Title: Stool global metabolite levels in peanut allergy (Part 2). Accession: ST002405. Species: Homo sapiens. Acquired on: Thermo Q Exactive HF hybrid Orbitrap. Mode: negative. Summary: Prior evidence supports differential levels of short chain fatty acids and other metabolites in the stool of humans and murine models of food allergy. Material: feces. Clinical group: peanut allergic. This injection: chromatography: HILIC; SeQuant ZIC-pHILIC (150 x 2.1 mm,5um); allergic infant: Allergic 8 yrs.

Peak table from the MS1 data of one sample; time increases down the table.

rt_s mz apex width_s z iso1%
199 225.0695 1.0e5 16 - -
199 188.0059 9.4e4 9 - -
199 438.2854 9.3e4 10 - -
199 240.1547 9.0e4 20 - -
199 208.0973 8.7e4 12 - -
199 552.3078 8.3e4 19 - -
199 431.2104 8.2e4 16 - -
199 98.0237 7.1e4 18 - -
199 319.2201 6.7e4 9 - -
201 214.1081 3.1e5 11 - -
201 319.1299 1.5e5 10 - -
201 301.1559 1.4e5 11 - -
201 210.1256 1.4e5 29 - -
201 372.1124 1.1e5 8 - -
201 205.1333 8.6e4 18 - -
201 182.1124 8.3e4 19 - -
201 237.1241 8.1e4 8 - -
201 291.1890 7.5e4 21 - -
201 283.1288 7.0e4 14 - -
201 96.2269 6.6e4 12 - -
203 231.0511 3.1e5 14 - -
203 187.0524 2.5e5 11 - -
203 233.6033 2.4e5 27 - -
203 262.6202 2.0e5 11 - -
203 475.2673 2.0e5 15 - -
203 272.1296 1.8e5 12 - -
203 379.2131 1.7e5 14 - -
203 381.1009 1.6e5 13 - -
203 303.1380 1.5e5 13 - -
203 271.1663 1.3e5 13 - -
203 401.2539 1.3e5 10 - -
203 373.2597 1.1e5 22 - -
203 491.3012 1.1e5 19 - -
203 249.1495 1.0e5 18 - -
203 282.1201 1.0e5 13 - -
203 231.1601 1.0e5 14 - -
203 413.2672 1.0e5 16 - -
203 142.0991 9.7e4 8 - -
203 240.1362 9.5e4 17 - -
203 379.2494 9.1e4 21 - -
205 301.1443 3.1e5 12 - -
205 195.0770 3.0e5 8 - -
205 229.1443 3.0e5 18 - -
205 227.0710 2.7e5 15 - -
205 235.1828 2.6e5 12 - -
205 255.1144 2.4e5 14 - -
205 317.1143 2.1e5 10 - -
205 467.3016 1.9e5 19 - -
205 393.1289 1.8e5 13 - -
205 389.4554 1.7e5 13 - -
205 435.3111 1.7e5 14 - -
205 211.0972 1.6e5 10 - -
205 278.1399 1.5e5 8 - -
205 348.1926 1.4e5 8 - -
205 333.1452 1.4e5 12 - -
205 188.1123 1.4e5 18 - -
205 539.3589 1.3e5 34 - -
205 301.0714 1.3e5 8 - -
205 199.1264 1.2e5 8 - -
205 207.1024 1.1e5 8 - -
205 279.0330 9.5e4 10 - -
207 220.0612 3.0e5 14 - -
207 263.6277 2.5e5 10 - -
207 493.3164 2.0e5 27 - -
207 143.0762 2.0e5 12 - -
207 409.0594 1.5e5 16 - -
207 233.1344 1.4e5 10 - -
207 469.3164 1.4e5 22 - -
207 292.1328 1.2e5 20 - -
207 487.3067 1.0e5 12 - -
207 328.2213 9.9e4 26 - -
207 159.0484 9.8e4 14 - -
207 213.6014 8.4e4 18 - -
209 235.0515 2.7e5 12 - -
209 138.0551 2.2e5 16 - -
209 199.1334 2.1e5 16 - -
209 501.3220 2.1e5 17 - -
209 234.0441 1.7e5 10 - -
209 449.2904 1.7e5 30 - -
209 451.3427 1.6e5 16 - -
209 145.0863 1.6e5 12 - -
209 463.3063 1.5e5 28 - -
209 340.2129 1.5e5 8 - -
209 537.3432 1.3e5 30 - -
209 217.1333 1.1e5 10 - -
209 263.1576 8.3e4 14 - -
210 241.0986 3.2e5 10 - -
210 219.1308 3.0e5 20 - -
210 256.1681 3.0e5 8 - -
210 304.1615 2.9e5 8 - -
210 214.6092 2.9e5 8 - -
210 301.1373 2.9e5 10 - -
210 245.1468 2.9e5 24 - -
210 314.2086 2.8e5 12 - -
210 254.1519 2.6e5 16 - -
210 371.2433 2.5e5 14 - -
210 291.1435 2.5e5 14 - -
210 203.1175 2.4e5 8 - -
210 335.1608 2.4e5 10 - -
210 267.1599 2.3e5 21 - -
210 221.1011 2.2e5 14 - -
210 421.2592 2.1e5 12 - -
210 439.2701 2.1e5 16 - -
210 196.0927 2.0e5 10 - -
210 303.2174 2.0e5 8 - -
210 242.1520 2.0e5 12 - -
210 226.1390 1.9e5 16 - -
210 199.0970 1.9e5 16 - -
210 175.1044 1.9e5 8 - -
210 191.1178 1.9e5 8 - -
210 259.1626 1.9e5 32 - -
210 246.6564 1.9e5 34 - -
210 369.2281 1.8e5 16 - -
210 481.3165 1.8e5 16 - -
210 269.1393 1.8e5 13 - -
210 169.1044 1.8e5 8 - -
210 218.1231 1.7e5 16 2 33
210 205.1153 1.7e5 17 - -
210 465.2856 1.6e5 22 - -
210 200.0923 1.6e5 10 - -
210 272.1356 1.6e5 16 - -
210 209.1178 1.6e5 12 - -
210 361.1982 1.5e5 10 - -
210 190.1099 1.5e5 12 - -
210 287.1608 1.5e5 10 - -
210 258.1548 1.5e5 12 - -
210 451.2704 1.3e5 6 - -
210 553.3386 1.3e5 26 - -
210 437.3266 1.3e5 15 - -
210 395.2436 9.1e4 14 - -
210 204.0909 7.9e4 10 - -
210 115.0389 6.5e4 13 - -
210 213.1126 6.2e4 16 - -
210 287.1495 4.8e4 17 - -
212 232.1390 3.1e5 23 - -
212 202.1277 3.1e5 13 - -
212 271.1550 3.0e5 12 - -
212 248.0960 3.0e5 12 - -
212 183.1021 2.9e5 12 - -
212 268.1679 2.8e5 18 2 55
212 297.1253 2.7e5 11 - -
212 267.1236 2.6e5 8 - -
212 171.1020 2.6e5 18 - -
212 253.1444 2.6e5 12 - -
212 466.2907 2.6e5 6 - -
212 243.1233 2.6e5 10 - -
212 302.1447 2.5e5 8 - -
212 491.2865 2.4e5 8 - -
212 365.1962 2.3e5 10 - -
212 341.1965 2.3e5 12 - -
212 184.1100 2.3e5 8 - -
212 397.2592 2.3e5 8 - -
212 206.1230 2.3e5 8 - -
212 381.2285 2.2e5 6 - -
212 303.1531 2.1e5 17 - -
212 279.1235 2.0e5 10 - -
212 243.1599 2.0e5 8 - -
212 242.0888 2.0e5 10 - -
212 387.2388 1.8e5 8 - -
212 196.1097 1.8e5 13 - -
212 198.0805 1.7e5 8 - -
212 254.0719 1.7e5 8 - -
212 513.3428 1.7e5 14 - -
212 177.0385 1.7e5 14 - -
212 509.3118 1.6e5 11 - -
212 464.3008 1.6e5 10 - -
212 345.1367 1.5e5 14 - -
212 182.0888 1.4e5 10 - -
212 467.3371 1.4e5 13 - -
212 204.1070 1.3e5 6 - -
212 255.6617 1.3e5 11 - -
212 86.3584 8.5e4 12 - -
212 413.2547 7.8e4 14 - -
212 487.2376 7.4e4 8 - -
212 199.0609 7.4e4 10 - -
212 240.0749 7.2e4 14 - -
212 77.9383 6.8e4 12 - -
212 77.7573 6.7e4 10 - -
212 371.2290 6.4e4 11 - -
212 168.0968 6.3e4 8 - -
212 261.1602 5.6e4 15 - -
212 195.1020 5.4e4 12 - -
212 409.1866 5.3e4 22 - -
212 121.7771 4.8e4 15 - -
212 256.6696 4.6e4 18 - -
214 495.1440 2.9e5 20 - -
214 218.0489 2.9e5 10 - -
214 503.3381 2.6e5 13 - -
214 204.0694 2.6e5 8 - -
214 136.0683 2.4e5 8 - -
214 257.1393 1.8e5 14 - -
214 517.3165 1.7e5 9 - -
214 157.0864 1.7e5 10 - -
214 359.2074 1.7e5 18 - -
214 232.6409 1.7e5 8 - -
214 287.1865 1.6e5 12 - -
214 364.1881 1.5e5 10 - -
214 163.0948 1.5e5 11 - -
214 163.7668 1.5e5 8 - -
214 391.2086 1.4e5 8 - -
